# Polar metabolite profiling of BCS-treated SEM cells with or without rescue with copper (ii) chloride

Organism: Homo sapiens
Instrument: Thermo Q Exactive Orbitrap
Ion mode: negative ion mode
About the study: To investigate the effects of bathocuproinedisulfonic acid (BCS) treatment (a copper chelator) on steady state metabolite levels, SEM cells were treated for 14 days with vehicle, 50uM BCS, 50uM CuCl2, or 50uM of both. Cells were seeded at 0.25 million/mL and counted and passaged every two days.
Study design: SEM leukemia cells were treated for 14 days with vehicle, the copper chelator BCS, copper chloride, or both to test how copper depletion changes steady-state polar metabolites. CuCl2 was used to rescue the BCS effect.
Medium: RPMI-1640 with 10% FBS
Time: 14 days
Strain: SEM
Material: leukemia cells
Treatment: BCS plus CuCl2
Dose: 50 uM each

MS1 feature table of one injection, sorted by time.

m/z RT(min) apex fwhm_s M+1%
695.249 9.69 4.5e5 7 27
248.973 9.69 3.2e5 6 -
131.035 9.69 2.8e5 25 -
159.030 9.69 2.8e5 30 -
280.983 9.69 2.1e5 14 -
203.056 9.69 2.0e5 13 -
232.925 9.69 1.0e5 4 -
130.993 9.69 9.4e4 9 -
534.159 9.71 1.3e5 8 14
95.962 9.72 5.5e5 13 -
242.080 9.72 4.6e5 12 9
365.125 9.72 3.5e5 8 8
218.035 9.72 3.2e5 12 -
154.028 9.72 2.1e5 10 -
156.030 9.72 1.8e5 10 -
878.316 9.72 1.7e5 9 -
123.993 9.72 1.1e5 10 -
166.028 9.72 9.6e4 10 -
280.036 9.74 1.4e6 10 6
427.126 9.74 4.7e5 10 16
78.959 9.74 1.9e6 13 -
168.043 9.74 1.6e6 13 -
122.985 9.74 1.5e6 13 -
152.012 9.74 1.3e6 13 -
548.190 9.74 7.3e5 7 19
114.020 9.74 3.7e5 10 -
228.064 9.74 3.2e5 12 -
178.036 9.74 2.3e5 12 -
98.025 9.74 1.7e5 93 -
461.114 9.74 1.4e5 6 -
306.051 9.74 1.3e5 7 -
175.038 9.74 1.3e5 7 -
112.040 9.74 1.2e5 10 -
141.092 9.74 1.0e5 12 -
98.974 9.74 1.0e5 10 -
93.019 9.74 9.4e4 12 -
131.054 9.74 9.4e4 6 -
226.049 9.76 2.1e5 14 -
449.108 9.76 1.3e5 10 11
88.040 9.77 2.9e5 12 -
731.260 9.77 2.0e5 9 -
160.062 9.77 1.8e5 7 -
343.092 9.77 1.5e5 11 -
213.186 9.77 1.4e5 19 -
278.047 9.77 1.2e5 12 11
136.037 9.77 1.1e5 7 -
146.025 9.77 9.6e4 21 -
99.045 9.77 9.5e4 12 -
578.032 9.77 9.4e4 18 -
445.091 9.77 9.3e4 9 -
131.083 9.79 2.0e5 12 -
297.026 9.79 1.0e5 13 -
203.020 9.82 2.2e5 15 -
174.089 9.82 1.6e5 10 -
187.098 9.82 1.2e5 21 -
173.082 9.82 1.0e5 27 -
283.067 9.84 2.7e5 15 -
201.041 9.84 4.6e5 10 -
374.086 9.84 2.7e5 25 -
145.123 9.84 1.1e5 15 -
127.040 9.84 1.1e5 16 -
185.118 9.84 1.0e5 9 -
333.027 9.84 1.0e5 30 -
378.049 9.84 1.0e5 8 -
300.049 9.87 5.8e5 10 -
333.047 9.87 3.1e5 11 -
371.047 9.87 2.6e5 8 -
869.194 9.87 2.6e5 9 -
337.041 9.87 1.9e5 10 -
469.085 9.87 1.3e5 9 -
205.961 9.87 1.1e5 13 -
355.052 9.87 1.1e5 14 -
106.996 9.87 9.5e4 13 -
127.076 9.87 9.5e4 6 -
686.126 9.89 1.6e6 12 31
130.023 9.89 5.3e5 9 -
689.129 9.89 2.0e5 9 23
563.986 9.89 1.9e5 12 27
392.096 9.89 1.6e5 11 -
708.107 9.89 1.4e5 6 -
209.009 9.89 1.3e5 9 -
502.979 9.91 3.3e5 11 -
503.133 9.91 3.3e5 12 -
308.068 9.91 1.5e5 12 -
354.073 9.91 1.2e5 10 -
99.009 9.91 1.2e6 10 -
236.037 9.91 4.6e5 12 19
193.036 9.91 1.7e5 21 -
186.953 9.91 1.3e5 16 -
154.994 9.91 1.2e5 10 -
181.992 9.91 1.1e5 7 -
461.074 9.91 1.1e5 9 -
110.991 9.91 1.0e5 13 -
248.049 9.91 1.0e5 12 -
508.054 9.93 5.4e5 10 21
412.064 9.93 2.5e5 9 -
459.065 9.93 1.8e5 7 -
251.024 9.94 1.6e6 10 26
473.081 9.94 9.5e5 12 22
123.999 9.94 8.8e5 13 -
134.047 9.94 4.8e5 21 -
226.083 9.94 2.1e5 9 -
260.071 9.94 2.0e5 10 -
558.976 9.94 1.9e5 11 -
252.526 9.94 1.7e5 7 -
502.747 9.94 1.5e5 6 -
560.972 9.94 1.3e5 9 -
125.766 9.94 1.3e5 10 -
179.046 9.94 1.2e5 12 -
84.009 9.94 1.1e5 40 -
232.925 9.94 1.1e5 10 -
122.991 9.94 1.0e5 18 -
286.050 9.96 2.0e5 6 -
148.033 9.96 1.3e6 9 -
197.057 9.96 2.2e5 12 -
154.996 9.96 1.9e5 10 -
203.056 9.96 1.8e5 12 -
212.020 9.96 1.3e5 10 -
252.022 9.96 1.2e5 12 -
96.009 9.96 1.2e5 47 -
185.118 9.96 1.1e5 48 -
201.113 9.96 1.0e5 9 -
214.083 9.96 9.7e4 9 -
678.077 9.96 9.6e4 9 -
675.074 9.98 7.1e5 8 33
525.037 9.98 7.1e5 13 20
334.126 9.98 1.4e5 12 -
343.020 9.98 1.1e5 11 -
363.034 9.99 1.5e6 12 12
219.051 9.99 5.1e5 15 -
221.030 9.99 2.5e5 6 -
261.062 9.99 2.1e5 20 -
489.075 9.99 1.7e5 10 -
149.010 9.99 1.7e5 24 -
175.018 9.99 1.6e5 12 -
141.019 9.99 1.3e5 13 -
156.001 9.99 1.2e5 9 -
241.217 9.99 1.1e5 6 -
298.048 9.99 9.7e4 9 -
858.141 9.99 9.7e4 12 -
546.099 9.99 9.4e4 9 -
541.011 9.99 9.4e4 15 -
99.009 10.01 1.9e6 6 -
319.040 10.01 1.6e5 6 -
129.014 10.01 1.5e5 6 -
127.040 10.01 1.3e5 6 -
382.080 10.01 1.2e5 22 -
591.945 10.01 9.4e4 9 -
735.075 10.01 9.3e4 12 -
381.046 10.03 7.8e5 22 15
717.067 10.04 2.2e5 13 -
697.055 10.04 1.2e5 12 -
384.068 10.04 1.1e5 15 -
137.036 10.04 1.0e5 9 -
189.041 10.04 1.0e5 7 -
453.069 10.04 9.8e4 18 -
259.022 10.06 1.3e5 8 -
71.014 10.06 6.7e5 12 -
125.024 10.06 2.7e5 18 -
444.016 10.06 1.3e5 16 -
446.034 10.06 9.4e4 13 -
433.084 10.08 9.3e4 16 -
164.057 10.09 7.7e5 22 -
403.062 10.09 4.5e5 18 -
584.125 10.09 4.2e5 12 -
441.070 10.09 4.0e5 16 15
131.024 10.09 3.1e5 18 -
147.036 10.09 2.7e5 16 -
163.113 10.09 2.4e5 510 -
520.990 10.09 2.4e5 12 -
361.039 10.09 2.3e5 13 -
129.024 10.09 2.1e5 16 -
259.009 10.09 1.5e5 9 -
157.051 10.09 1.3e5 137 -
490.986 10.09 9.8e4 13 -
232.925 10.09 9.5e4 4 -
390.037 10.11 1.5e6 19 -
83.014 10.11 9.1e5 22 -
443.014 10.11 5.9e5 18 -
425.003 10.11 5.8e5 21 -
152.981 10.11 4.5e5 27 -
217.016 10.11 4.3e5 24 -
130.999 10.11 3.9e5 25 -
133.014 10.11 3.7e5 15 -
96.977 10.11 3.2e5 491 -
405.029 10.11 3.1e5 12 -
566.114 10.11 3.0e5 13 24
487.021 10.11 2.6e5 16 18
351.038 10.11 2.0e5 18 -
423.059 10.11 2.0e5 10 -
586.993 10.11 1.9e5 31 38
78.959 10.11 1.9e5 6 -
135.971 10.11 1.6e5 51 -
123.902 10.11 1.6e5 16 -
142.999 10.11 1.4e5 19 -
225.041 10.11 1.4e5 15 -
208.046 10.11 1.3e5 15 -
72.993 10.11 9.5e4 6 -
439.013 10.11 9.3e4 13 -
423.039 10.13 6.2e5 12 -
